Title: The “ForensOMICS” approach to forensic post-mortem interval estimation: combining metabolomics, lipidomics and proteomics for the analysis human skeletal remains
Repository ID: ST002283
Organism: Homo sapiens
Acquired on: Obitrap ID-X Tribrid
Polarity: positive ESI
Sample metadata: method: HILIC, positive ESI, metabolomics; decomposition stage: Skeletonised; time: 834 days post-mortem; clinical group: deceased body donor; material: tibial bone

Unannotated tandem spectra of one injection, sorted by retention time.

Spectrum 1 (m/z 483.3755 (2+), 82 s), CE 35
#1 133.0854;87
#2 155.8113;21
#3 173.4550;91
#4 173.4646;100
#5 175.7392;23
#6 177.1115;22
#7 238.6447;22
#8 305.2708;24
#9 336.3974;25
#10 464.8834;24
#11 498.4918;26
#12 503.3036;25
#13 734.0187;31
#14 796.2023;26

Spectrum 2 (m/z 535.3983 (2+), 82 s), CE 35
#1 133.0852;100
#2 144.9122;23
#3 147.3458;36
#4 147.3563;37
#5 147.3654;43
#6 147.3855;27
#7 173.4586;64
#8 177.1111;29
#9 190.2982;25
#10 242.5042;28
#11 251.7148;26
#12 406.7497;44
#13 573.5967;29
#14 959.7714;27

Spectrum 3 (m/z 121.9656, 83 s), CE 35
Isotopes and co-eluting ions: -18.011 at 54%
#1 56.0770;95
#2 62.0805;78
#3 92.1224;67
#4 94.0644;100
#5 104.8881;77

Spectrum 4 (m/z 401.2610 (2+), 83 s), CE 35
#1 89.0593;23
#2 133.0854;23
#3 173.4612;100
#4 177.1117;23
#5 253.7339;18
#6 266.2792;17
#7 419.7022;17
#8 486.9431;20
#9 509.6371;19
#10 551.5380;18
#11 591.4429;17
#12 625.8860;15
#13 646.8827;16
#14 647.6801;17

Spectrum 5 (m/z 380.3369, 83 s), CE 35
#1 89.0591;99
#2 95.9449;91
#3 360.7940;100

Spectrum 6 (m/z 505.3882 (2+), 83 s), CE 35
#1 133.0851;100
#2 156.3437;20
#3 173.4612;67
#4 177.1114;48
#5 179.9215;23
#6 198.1669;20
#7 221.1376;48
#8 246.5695;22
#9 350.8288;24
#10 362.2222;63
#11 487.6220;22
#12 589.8563;28
#13 671.0627;22
#14 787.3932;24

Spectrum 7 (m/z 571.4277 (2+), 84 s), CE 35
#1 124.5352;9
#2 133.0852;57
#3 134.0886;14
#4 173.4596;100
#5 177.1114;35
#6 221.1374;19
#7 349.7203;10
#8 563.4224;11
#9 616.8993;13
#10 636.3840;15
#11 702.6354;14
#12 941.1342;12
#13 986.3088;13
#14 1018.8116;17

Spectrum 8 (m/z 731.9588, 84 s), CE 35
#1 87.0441;44
#2 89.0599;100
#3 133.0863;66
#4 177.1124;18
#5 221.1397;25
#6 249.9215;21
#7 310.7315;25
#8 311.2041;21
#9 388.4783;20
#10 479.9819;25

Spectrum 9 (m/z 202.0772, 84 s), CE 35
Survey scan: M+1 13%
#1 64.4084;3
#2 78.4263;3
#3 82.1967;3
#4 90.1563;3
#5 92.8195;3
#6 109.8796;3
#7 121.5408;3
#8 121.6739;3
#9 160.5937;3
#10 168.6268;3
#11 173.4627;4
#12 185.3807;3
#13 202.0769;100

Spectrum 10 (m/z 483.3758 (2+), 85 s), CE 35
#1 133.0854;100
#2 173.4622;72
#3 177.1115;46
#4 199.1250;29
#5 209.3248;31
#6 284.1789;34
#7 296.5748;33
#8 420.3338;35
#9 439.9284;28
#10 469.1127;30
#11 527.3600;29
#12 540.9992;31
#13 611.1857;29
#14 679.7979;30

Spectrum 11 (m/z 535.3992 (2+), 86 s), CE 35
#1 133.0853;100
#2 147.3453;48
#3 147.3548;71
#4 147.3649;66
#5 147.3732;68
#6 173.4571;74
#7 177.1112;63
#8 201.6837;52
#9 229.0680;46
#10 247.8116;50
#11 305.5667;49
#12 322.9901;47
#13 525.7825;52
#14 869.2540;54

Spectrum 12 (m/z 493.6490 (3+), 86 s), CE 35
#1 127.9986;14
#2 133.0852;58
#3 143.6319;16
#4 158.7130;16
#5 173.4541;43
#6 173.4637;100
#7 177.1115;36
#8 195.6587;15
#9 199.1242;21
#10 211.2612;17
#11 221.1378;22
#12 260.2316;16
#13 641.3661;19
#14 756.3260;18
